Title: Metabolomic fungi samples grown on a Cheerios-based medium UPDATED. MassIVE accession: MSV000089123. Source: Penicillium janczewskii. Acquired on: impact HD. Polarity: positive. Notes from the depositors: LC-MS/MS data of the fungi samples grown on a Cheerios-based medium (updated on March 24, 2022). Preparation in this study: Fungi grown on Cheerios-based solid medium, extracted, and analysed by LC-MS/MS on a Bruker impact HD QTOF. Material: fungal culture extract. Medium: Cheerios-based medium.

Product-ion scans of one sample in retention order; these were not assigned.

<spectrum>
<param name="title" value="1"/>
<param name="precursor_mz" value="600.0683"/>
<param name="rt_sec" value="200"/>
<m_z>571.988 570.990 353.167 341.159 331.091 331.050 327.143 325.162 323.144 314.034 313.159 313.031 311.188 311.145 309.166 309.133 295.158 295.120 295.022 283.116 277.061 276.059 275.054 273.040 267.122 197.076 181.084 123.042</m_z>
<intensity>2 4 2 5 2 2 2 2 3 10 2 100 2 6 5 6 2 2 17 2 2 11 72 6 2 2 3 3</intensity>
</spectrum>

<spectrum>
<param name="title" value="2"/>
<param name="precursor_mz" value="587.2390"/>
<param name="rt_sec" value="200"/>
<m_z>587.238 569.230 509.078 316.210 315.206 314.199 313.191 313.034 297.037 286.205 276.060 275.055 271.179 271.161 258.210 258.172 243.185 219.150 208.152 207.149 206.138 205.132 176.109 165.114 164.106 150.091 149.107 149.083</m_z>
<intensity>51 1 1 19 100 18 18 2 2 2 9 61 2 2 3 2 1 2 4 35 3 7 1 3 4 2 3 2</intensity>
</spectrum>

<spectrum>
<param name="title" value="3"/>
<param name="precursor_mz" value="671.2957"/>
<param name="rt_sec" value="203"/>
<m_z>671.298 587.066 399.104 385.142 383.194 381.183 369.104 359.118 353.156 351.179 327.147 325.130 323.147 316.208 315.208 314.194 313.194 313.034 312.026 277.062 276.059 275.053 209.084 208.150 207.150 205.135 184.073 137.058</m_z>
<intensity>78 4 4 5 4 4 5 4 6 4 4 4 4 19 100 12 39 12 6 10 16 44 6 4 23 8 5 6</intensity>
</spectrum>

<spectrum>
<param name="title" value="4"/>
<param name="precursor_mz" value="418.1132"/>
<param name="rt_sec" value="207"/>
<m_z>400.103 382.093 343.063 342.061 325.031 316.084 314.066 311.019 303.054 301.031 285.042 285.003 284.028 283.025 281.082 272.063 261.039 259.062 259.023 258.051 257.046 256.033 255.029 237.103 229.010 217.012 173.062 132.043</m_z>
<intensity>11 10 17 79 8 22 9 7 5 8 11 11 6 26 10 5 5 5 9 8 28 17 100 15 4 5 5 5</intensity>
</spectrum>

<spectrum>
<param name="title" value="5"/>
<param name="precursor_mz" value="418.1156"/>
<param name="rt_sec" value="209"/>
<m_z>400.102 382.089 360.069 358.094 343.059 342.061 325.032 316.084 314.064 311.020 288.090 285.037 285.001 283.024 281.084 273.044 259.061 259.022 257.043 256.035 255.029 245.046 244.100 217.084 217.046 217.015 205.083 173.060</m_z>
<intensity>9 5 7 8 22 100 9 22 18 5 5 12 12 13 6 4 5 5 16 8 47 5 4 5 4 6 6 11</intensity>
</spectrum>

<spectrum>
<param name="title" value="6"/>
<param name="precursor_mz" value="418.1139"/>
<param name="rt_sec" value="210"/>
<m_z>400.105 382.095 358.098 343.060 342.061 325.031 317.087 316.078 314.068 311.022 300.055 285.041 285.008 283.026 275.051 273.041 272.055 259.024 258.041 257.043 255.028 245.041 231.029 219.027 216.124 145.051 137.059 123.079</m_z>
<intensity>10 7 7 22 100 12 5 31 24 5 6 9 17 9 7 6 5 5 5 6 5 7 8 5 5 5 5 7</intensity>
</spectrum>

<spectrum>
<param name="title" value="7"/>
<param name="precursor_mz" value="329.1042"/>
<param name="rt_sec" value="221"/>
<m_z>316.058 315.051 287.056 285.075 273.040 271.062 270.054 261.039 259.061 245.043 243.065 240.079 231.029 227.036 215.071 208.109 207.101 203.032 193.085 186.029 185.027 175.076 160.051 157.032 153.052 152.045 147.080 124.054</m_z>
<intensity>7 14 5 17 9 12 6 8 9 5 22 6 13 6 5 22 12 8 10 10 100 35 9 28 6 10 16 5</intensity>
</spectrum>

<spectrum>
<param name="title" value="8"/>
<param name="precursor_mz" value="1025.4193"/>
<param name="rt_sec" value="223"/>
<m_z>513.215 497.210 496.207 495.203 478.195 477.192 330.125 276.122 275.118 263.118 262.107 261.103</m_z>
<intensity>2 6 32 100 2 6 2 3 16 2 1 5</intensity>
</spectrum>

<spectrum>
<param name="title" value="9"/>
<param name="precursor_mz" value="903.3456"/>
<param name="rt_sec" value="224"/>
<m_z>513.216 497.209 496.207 495.204 478.196 477.193 390.126 389.123 373.127 330.125 276.121 275.118 263.119 262.106 261.101 120.080</m_z>
<intensity>2 5 35 100 3 8 3 16 1 2 4 20 3 1 5 1</intensity>
</spectrum>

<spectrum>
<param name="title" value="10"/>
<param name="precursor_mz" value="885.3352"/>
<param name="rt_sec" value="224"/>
<m_z>529.253 527.236 525.229 514.219 513.214 509.153 497.212 496.207 495.203 495.118 478.193 477.189 383.180 375.136 374.131 373.130 362.203 361.197 343.189 330.126 303.051 276.119 275.118 263.118 262.106 261.101 195.100 131.049</m_z>
<intensity>2 2 2 2 2 4 6 34 100 1 2 8 1 1 6 24 1 3 2 2 2 6 26 4 1 4 1 2</intensity>
</spectrum>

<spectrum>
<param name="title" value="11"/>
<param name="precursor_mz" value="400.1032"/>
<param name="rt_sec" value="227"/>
<m_z>400.103 382.093 381.134 354.096 353.140 343.044 327.039 326.039 325.035 317.055 316.053 315.050 314.038 312.131 311.128 299.057 298.044 297.074 297.040 287.054 285.037 270.048 269.044 260.064 259.060 258.053 241.050 230.058</m_z>
<intensity>70 8 4 3 7 8 3 19 100 2 11 61 2 3 10 2 4 4 20 4 6 2 10 10 74 23 3 2</intensity>
</spectrum>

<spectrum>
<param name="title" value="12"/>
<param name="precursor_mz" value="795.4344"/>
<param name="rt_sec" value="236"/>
<m_z>795.438 560.306 559.310 446.239 445.241 427.231 423.196 403.192 373.184 373.128 360.118 359.110 357.154 333.190 305.065 275.055 259.116 255.120 251.128 251.085 223.095 209.077 207.103 195.098 181.083 137.056 136.048 123.041</m_z>
<intensity>100 5 12 5 18 4 4 5 6 5 4 4 3 3 3 7 4 3 3 3 5 4 3 4 4 3 3 5</intensity>
</spectrum>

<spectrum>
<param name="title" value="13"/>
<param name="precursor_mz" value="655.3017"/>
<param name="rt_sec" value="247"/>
<m_z>655.302 637.288 343.118 317.214 316.210 315.207 314.198 313.192 286.204 258.210 219.149 208.152 207.149 206.140 205.133 164.106 150.090 97.076</m_z>
<intensity>66 1 2 2 23 100 15 18 1 1 2 3 24 2 7 1 2 1</intensity>
</spectrum>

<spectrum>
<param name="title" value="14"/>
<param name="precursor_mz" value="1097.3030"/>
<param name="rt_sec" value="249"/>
<m_z>773.177 741.178 739.191 399.107 383.102 382.098 381.095 360.115 359.113</m_z>
<intensity>2 3 2 1 4 19 100 2 13</intensity>
</spectrum>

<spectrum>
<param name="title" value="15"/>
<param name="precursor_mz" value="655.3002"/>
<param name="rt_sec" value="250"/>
<m_z>655.302 359.116 343.117 317.211 316.209 315.207 314.197 313.192 286.206 258.212 219.150 208.153 207.149 206.139 205.133 165.115 164.108 150.091 149.084 123.041 97.074</m_z>
<intensity>60 3 2 2 22 100 15 15 1 1 2 3 23 2 8 1 1 2 1 1 1</intensity>
</spectrum>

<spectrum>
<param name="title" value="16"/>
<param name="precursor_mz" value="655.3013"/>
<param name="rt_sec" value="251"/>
<m_z>655.302 395.109 380.118 379.117 373.130 343.117 316.208 315.206 314.198 313.192 305.063 304.045 303.053 299.186 297.131 295.155 295.116 285.133 283.148 283.117 281.136 281.104 279.127 207.151 205.132 197.077 181.082 123.039</m_z>
<intensity>59 5 8 15 25 6 14 100 27 14 4 5 4 9 7 4 5 6 7 8 18 6 5 26 8 6 6 5</intensity>
</spectrum>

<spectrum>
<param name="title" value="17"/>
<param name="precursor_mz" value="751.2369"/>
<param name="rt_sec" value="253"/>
<m_z>397.143 396.117 395.111 382.099 381.188 381.096 380.120 379.171 379.116 376.137 375.131 374.133 373.128 365.093 364.092 355.117 306.068 305.066 303.053 276.060 275.056 123.042</m_z>
<intensity>1 1 6 4 2 22 20 1 100 2 4 6 11 1 8 2 1 2 3 1 2 1</intensity>
</spectrum>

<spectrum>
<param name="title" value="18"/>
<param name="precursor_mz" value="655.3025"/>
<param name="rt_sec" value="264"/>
<m_z>655.303 637.154 609.160 586.091 585.084 558.098 557.090 546.231 545.231 529.096 344.121 343.119 341.158 317.213 316.210 315.207 314.197 313.192 313.110 289.073 217.050 209.078 207.148 205.130 204.126 203.120 137.057 123.042</m_z>
<intensity>36 2 3 2 4 2 7 6 14 4 3 12 3 3 23 95 35 100 6 4 2 3 5 9 56 3 2 3</intensity>
</spectrum>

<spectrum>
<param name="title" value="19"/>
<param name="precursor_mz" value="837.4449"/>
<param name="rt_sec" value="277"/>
<m_z>837.446 721.361 506.251 489.255 488.252 487.253 481.165 480.160 479.126 392.180 374.127 373.180 373.128 371.172 357.097 343.116 341.105 325.205 237.109 209.080 203.051 197.079 195.099 193.084 137.059 123.079 123.041 97.063</m_z>
<intensity>100 2 1 2 7 24 1 3 1 1 1 2 3 2 1 1 1 1 1 1 1 1 1 1 1 1 1 1</intensity>
</spectrum>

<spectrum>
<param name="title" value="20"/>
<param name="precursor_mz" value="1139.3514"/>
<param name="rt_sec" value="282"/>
<m_z>798.166 768.147 765.446 764.451 763.444 760.447 755.195 413.114 412.108 411.105 397.119 396.114 395.239 395.110 390.211 390.125 389.124 382.098 381.190 381.094 374.132 373.127 363.087 343.122 315.184 307.086 288.142 287.134</m_z>
<intensity>2 1 1 3 7 1 1 1 2 10 2 20 2 100 2 2 8 3 2 16 4 13 5 2 1 2 1 1</intensity>
</spectrum>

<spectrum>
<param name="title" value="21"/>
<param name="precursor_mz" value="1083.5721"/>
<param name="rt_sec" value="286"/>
<m_z>741.147 740.147 739.149 739.072 738.139 737.140 613.127 501.302 351.198 345.141 344.122 343.118 343.067 333.190 327.146 315.181 298.172 297.176 249.152 203.126 187.136 127.113 109.063</m_z>
<intensity>4 8 27 1 12 1 1 1 2 2 19 100 1 2 1 2 1 1 2 1 1 2 1</intensity>
</spectrum>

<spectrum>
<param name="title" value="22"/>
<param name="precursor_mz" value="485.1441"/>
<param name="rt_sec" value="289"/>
<m_z>485.148 483.368 483.261 482.208 393.099 344.119 343.119 342.108 341.103 328.090 327.085 326.078 314.112 313.108 297.132 295.157 257.044 209.079 195.100 181.079 177.089 149.133 137.059 123.116 123.081 123.043 109.068 99.044</m_z>
<intensity>11 3 5 4 4 8 31 30 100 3 23 12 10 43 8 4 4 8 8 3 3 3 4 3 7 10 4 4</intensity>
</spectrum>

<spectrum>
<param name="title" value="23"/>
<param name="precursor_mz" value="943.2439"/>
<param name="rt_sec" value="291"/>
<m_z>605.157 604.149 603.149 601.174 585.141 561.141 560.126 559.125 544.132 543.128 425.126 408.118 407.104 383.112 373.129 371.167 370.166 365.102 357.135 353.102 345.123 344.121 343.119 327.122 267.118 253.103 197.075 123.042</m_z>
<intensity>3 11 32 5 2 2 3 13 5 8 8 2 3 4 5 3 18 2 6 6 3 17 100 4 2 3 2 3</intensity>
</spectrum>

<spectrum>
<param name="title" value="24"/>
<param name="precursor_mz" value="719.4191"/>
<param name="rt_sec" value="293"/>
<m_z>719.420 717.389 560.311 559.309 403.200 383.146 382.104 381.095 373.179 369.228 365.100 363.085 357.100 344.121 343.118 341.103 329.163 328.125 327.123 269.140 253.110 211.092 197.080 181.084 169.123 137.056 123.080 123.043</m_z>
<intensity>56 13 6 17 6 7 6 26 15 12 30 13 9 24 100 12 6 22 100 6 6 7 6 9 11 10 6 9</intensity>
</spectrum>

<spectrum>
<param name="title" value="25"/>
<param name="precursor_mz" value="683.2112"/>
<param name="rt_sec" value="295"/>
<m_z>681.451 385.185 381.194 379.120 367.177 359.139 358.136 357.134 343.116 329.150 328.126 327.122 323.143 277.140 265.106 255.121 253.142 253.101 237.110 209.078 197.081 195.102 193.084 181.083 179.065 138.063 137.056 123.041</m_z>
<intensity>3 1 2 1 2 3 22 100 4 3 9 37 1 2 2 2 1 2 3 3 2 2 2 2 1 2 2 4</intensity>
</spectrum>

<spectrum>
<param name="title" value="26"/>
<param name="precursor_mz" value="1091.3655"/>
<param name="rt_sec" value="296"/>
<m_z>737.222 736.232 735.228 734.231 733.225 397.128 381.123 380.119 379.115 378.108 363.084 358.136 357.134</m_z>
<intensity>2 1 2 1 3 1 4 22 100 11 1 4 13</intensity>
</spectrum>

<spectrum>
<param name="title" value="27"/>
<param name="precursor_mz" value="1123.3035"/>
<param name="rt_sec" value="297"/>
<m_z>771.178 770.183 769.182 768.182 767.177 766.171 765.182 764.178 754.161 753.159 752.154 735.152 413.179 379.116 378.111 359.143 358.138 357.133 344.118 343.118</m_z>
<intensity>1 3 10 46 100 79 6 4 2 5 14 2 1 4 2 1 10 50 1 7</intensity>
</spectrum>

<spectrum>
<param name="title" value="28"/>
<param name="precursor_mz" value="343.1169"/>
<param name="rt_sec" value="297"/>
<m_z>343.118 341.103 328.089 327.088 326.078 313.105 313.072 309.076 302.072 301.071 300.095 299.091 299.056 289.059 288.058 287.055 281.078 276.061 275.057 271.056 260.059 259.062 257.053 233.044 229.050 213.052 185.061 172.990</m_z>
<intensity>100 1 2 8 2 1 1 1 3 20 1 2 1 1 7 48 1 1 4 1 1 8 1 3 1 2 1 1</intensity>
</spectrum>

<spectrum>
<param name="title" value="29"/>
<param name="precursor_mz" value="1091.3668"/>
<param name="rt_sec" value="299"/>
<m_z>754.163 753.162 752.154 737.221 736.237 735.227 734.209 733.219 640.446 573.292 385.190 382.093 381.100 380.118 379.116 378.110 364.094 363.084 359.138 358.138 357.134 344.120 343.117 255.130 163.114 125.059 123.080 123.045</m_z>
<intensity>2 4 8 4 2 3 3 3 1 1 1 2 11 17 82 7 2 3 3 32 100 2 7 1 2 1 2 2</intensity>
</spectrum>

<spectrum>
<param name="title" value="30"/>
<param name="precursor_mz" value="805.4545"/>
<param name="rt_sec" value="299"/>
<m_z>805.456 803.421 746.439 745.435 641.385 581.367 561.313 560.311 559.310 461.205 456.266 455.263 421.130 396.246 395.242 375.197 374.188 373.183 358.137 357.133 344.119 343.117 275.076 270.140 269.136 237.111 209.114 195.098</m_z>
<intensity>100 1 1 4 1 1 1 4 14 1 3 13 1 1 2 1 2 9 2 7 1 3 2 1 3 1 1 1</intensity>
</spectrum>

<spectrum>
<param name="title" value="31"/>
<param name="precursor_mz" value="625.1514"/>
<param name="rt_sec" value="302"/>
<m_z>625.152 623.200 623.031 622.029 569.094 558.012 557.095 540.004 477.993 455.986 358.134 357.135 343.116 341.101 329.154 295.154 283.115 267.121 237.112 223.096 209.079 197.080 193.085 164.079 153.055 139.073 137.057 123.041</m_z>
<intensity>100 1 7 25 1 2 1 4 2 1 1 1 2 2 1 1 1 2 2 1 2 1 1 1 1 1 1 1</intensity>
</spectrum>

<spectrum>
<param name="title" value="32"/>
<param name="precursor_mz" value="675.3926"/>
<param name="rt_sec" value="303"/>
<m_z>675.393 673.395 560.312 559.309 461.200 375.185 374.187 373.184 357.135 351.180 344.121 343.119 329.161 325.199 319.223 275.072 271.112 209.076 195.098 181.083 169.122 169.084 151.073 137.057 127.111 123.115 123.080 105.069</m_z>
<intensity>100 1 3 13 1 2 9 53 2 1 2 5 1 12 5 3 1 2 2 3 4 2 1 3 2 3 1 1</intensity>
</spectrum>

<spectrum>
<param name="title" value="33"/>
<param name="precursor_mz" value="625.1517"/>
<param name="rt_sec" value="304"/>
<m_z>625.151 623.312 623.031 622.422 622.029 568.094 558.012 557.093 541.008 540.012 477.986 475.993 455.981 393.970 343.121 341.153 341.115 309.132 267.121 237.111 209.077 207.098 197.078 195.096 181.086 163.073 137.057 123.041</m_z>
<intensity>100 1 8 1 26 1 1 2 1 2 2 1 1 1 2 1 1 1 1 2 1 1 1 1 1 1 1 2</intensity>
</spectrum>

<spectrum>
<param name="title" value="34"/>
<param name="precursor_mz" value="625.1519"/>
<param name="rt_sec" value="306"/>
<m_z>625.152 623.032 622.029 597.134 569.087 540.004 343.116 341.104</m_z>
<intensity>100 2 7 1 1 1 1 1</intensity>
</spectrum>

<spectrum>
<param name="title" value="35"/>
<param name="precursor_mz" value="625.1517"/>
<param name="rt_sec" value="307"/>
<m_z>625.152 623.031 622.029 597.138 595.114 569.090 540.007</m_z>
<intensity>100 1 5 1 1 1 1</intensity>
</spectrum>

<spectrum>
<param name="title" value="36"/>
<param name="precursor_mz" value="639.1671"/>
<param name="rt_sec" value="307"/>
<m_z>639.167 626.148 625.148 624.146 623.146 610.120 609.116 608.121 343.119 323.146 237.110 123.040</m_z>
<intensity>100 1 4 9 3 1 2 1 1 1 1 1</intensity>
</spectrum>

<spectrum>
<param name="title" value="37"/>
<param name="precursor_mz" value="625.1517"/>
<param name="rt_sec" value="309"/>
<m_z>625.152 623.033 622.029 597.140 569.091 540.006</m_z>
<intensity>100 1 5 1 1 1</intensity>
</spectrum>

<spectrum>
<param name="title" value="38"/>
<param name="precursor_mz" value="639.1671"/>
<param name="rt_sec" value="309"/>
<m_z>639.167 626.147 625.144 624.142 623.145 610.137 609.120 608.121 571.113 343.122 341.159 341.106 329.156 323.150 307.151 283.116 267.120 251.128 237.108 223.094 209.080 197.078 181.083 179.067 177.091 137.058 123.042</m_z>
<intensity>100 1 3 10 2 1 4 1 1 2 1 1 1 1 1 1 1 1 1 1 1 1 1 1 1 1 2</intensity>
</spectrum>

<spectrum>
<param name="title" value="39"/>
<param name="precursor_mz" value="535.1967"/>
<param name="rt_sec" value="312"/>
<m_z>535.193 517.220 463.142 383.116 363.086 361.116 360.114 359.111 358.100 357.097 343.091 342.074 341.101 339.121 330.107 329.101 313.105 273.036 267.115 255.120 251.128 237.108 235.129 161.093 131.086 123.079 123.041 97.065</m_z>
<intensity>7 3 2 3 1 2 6 38 29 100 3 4 7 2 14 64 4 2 2 2 2 2 3 2 3 2 2 2</intensity>
</spectrum>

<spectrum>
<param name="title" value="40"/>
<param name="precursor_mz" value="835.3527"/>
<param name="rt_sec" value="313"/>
<m_z>835.353 833.342 654.277 653.273 636.269 635.268 533.220 446.171 445.163 344.117 343.117 342.106 341.102 314.183 313.180 313.108 312.167 311.165 199.111 185.097 171.079 159.080 157.065 147.079 145.064 133.065 131.049 107.049</m_z>
<intensity>31 3 4 9 3 4 6 3 5 4 19 17 100 4 14 11 6 21 3 3 4 5 4 4 4 7 6 11</intensity>
</spectrum>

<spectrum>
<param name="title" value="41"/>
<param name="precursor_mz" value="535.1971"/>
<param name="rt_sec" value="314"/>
<m_z>535.195 533.258 517.220 377.141 363.083 359.114 358.099 357.098 343.120 342.103 341.103 339.129 330.100 329.102 327.124 313.108 293.138 255.123 237.112 223.091 197.079 195.099 193.085 181.086 179.108 137.060 123.079 123.043</m_z>
<intensity>12 8 14 11 16 34 12 100 13 11 54 10 21 68 8 13 10 12 11 8 9 10 17 9 11 13 15 24</intensity>
</spectrum>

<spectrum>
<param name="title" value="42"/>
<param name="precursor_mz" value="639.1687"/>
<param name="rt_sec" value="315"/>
<m_z>639.168 626.151 625.147 624.144 623.147 610.125 609.122 608.124</m_z>
<intensity>100 1 3 9 2 1 3 1</intensity>
</spectrum>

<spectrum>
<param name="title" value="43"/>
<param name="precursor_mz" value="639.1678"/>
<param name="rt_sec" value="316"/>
<m_z>639.168 626.158 625.147 624.145 623.146 610.122 609.120 608.123</m_z>
<intensity>100 1 3 9 2 1 4 1</intensity>
</spectrum>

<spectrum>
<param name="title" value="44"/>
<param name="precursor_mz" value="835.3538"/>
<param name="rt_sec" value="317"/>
<m_z>835.354 654.273 653.273 635.261 559.232 533.215 445.163 343.116 342.105 341.103 326.076 314.184 313.180 313.107 311.164 277.162 199.112 187.111 185.095 173.096 171.081 159.081 157.066 147.081 145.064 133.065 131.049 107.048</m_z>
<intensity>22 2 4 3 2 2 2 9 24 100 2 5 21 9 5 2 4 2 3 2 2 4 3 4 4 7 3 8</intensity>
</spectrum>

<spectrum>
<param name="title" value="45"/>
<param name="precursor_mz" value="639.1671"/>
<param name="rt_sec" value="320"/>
<m_z>639.168 637.154 625.147 624.144 623.149 610.124 609.120 608.124 595.106 571.096 343.120 293.138 279.155 255.121 209.078 137.057 123.043</m_z>
<intensity>100 1 2 9 2 2 5 1 1 1 1 1 1 1 1 1 1</intensity>
</spectrum>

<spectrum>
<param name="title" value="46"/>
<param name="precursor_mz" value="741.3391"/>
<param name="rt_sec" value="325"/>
<m_z>739.221 738.217 655.158 400.103 399.202 382.097 381.098 369.192 363.084 360.214 360.135 359.140 358.142 357.133 353.161 344.122 343.119 341.104 329.157 295.149 255.119 209.081 197.079 195.102 193.082 179.069 137.057 123.042</m_z>
<intensity>55 14 13 12 13 12 10 13 13 21 10 12 22 25 10 16 100 17 9 11 10 15 10 11 13 10 15 14</intensity>
</spectrum>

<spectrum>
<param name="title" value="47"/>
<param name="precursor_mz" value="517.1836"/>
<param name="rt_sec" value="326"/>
<m_z>517.186 382.096 381.095 365.090 364.088 363.085 343.116 341.103 313.162 313.108 275.058 273.038 267.121 255.121 245.046 223.090 209.082 197.078 181.084 177.088 133.102 123.040</m_z>
<intensity>20 1 4 3 27 100 4 3 1 1 2 4 2 2 2 1 1 1 2 8 1 1</intensity>
</spectrum>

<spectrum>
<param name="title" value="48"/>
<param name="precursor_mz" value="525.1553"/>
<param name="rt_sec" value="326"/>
<m_z>523.289 523.249 375.197 344.123 343.117 342.105 341.104 321.167 313.110 281.134 279.119 271.092 270.089 267.123 257.074 256.075 251.122 237.108 221.117 193.083 181.086 177.088 150.090 137.057 135.080 123.081 123.041 121.102</m_z>
<intensity>6 3 8 4 16 6 15 3 7 3 3 22 100 5 3 19 3 3 3 3 4 3 3 3 5 4 6 3</intensity>
</spectrum>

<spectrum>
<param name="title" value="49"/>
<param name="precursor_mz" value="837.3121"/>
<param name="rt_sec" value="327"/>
<m_z>540.184 539.186 518.187 517.185 492.299 394.135 393.133 363.084 345.124 344.122 343.118 342.132 275.122 275.056 237.112 197.079 123.042</m_z>
<intensity>1 3 3 5 1 3 11 3 3 19 100 2 1 1 1 2 1</intensity>
</spectrum>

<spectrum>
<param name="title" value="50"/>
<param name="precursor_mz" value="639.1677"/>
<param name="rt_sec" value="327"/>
<m_z>639.168 625.149 624.144 623.145 611.124 610.123 609.120 608.124 595.104</m_z>
<intensity>100 1 4 1 1 2 8 2 1</intensity>
</spectrum>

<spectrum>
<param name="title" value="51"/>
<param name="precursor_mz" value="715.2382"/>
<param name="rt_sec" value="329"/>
<m_z>715.238 501.193 371.113 367.120 357.094 344.123 343.118 342.107 341.103 329.159 327.126 327.088 326.076 325.161 325.134 323.182 323.146 313.108 303.120 255.121 237.110 209.081 193.082 161.096 159.081 137.057 131.084 123.041</m_z>
<intensity>11 3 5 3 6 12 70 20 100 10 12 5 4 7 4 4 8 12 3 4 4 4 4 7 7 3 5 5</intensity>
</spectrum>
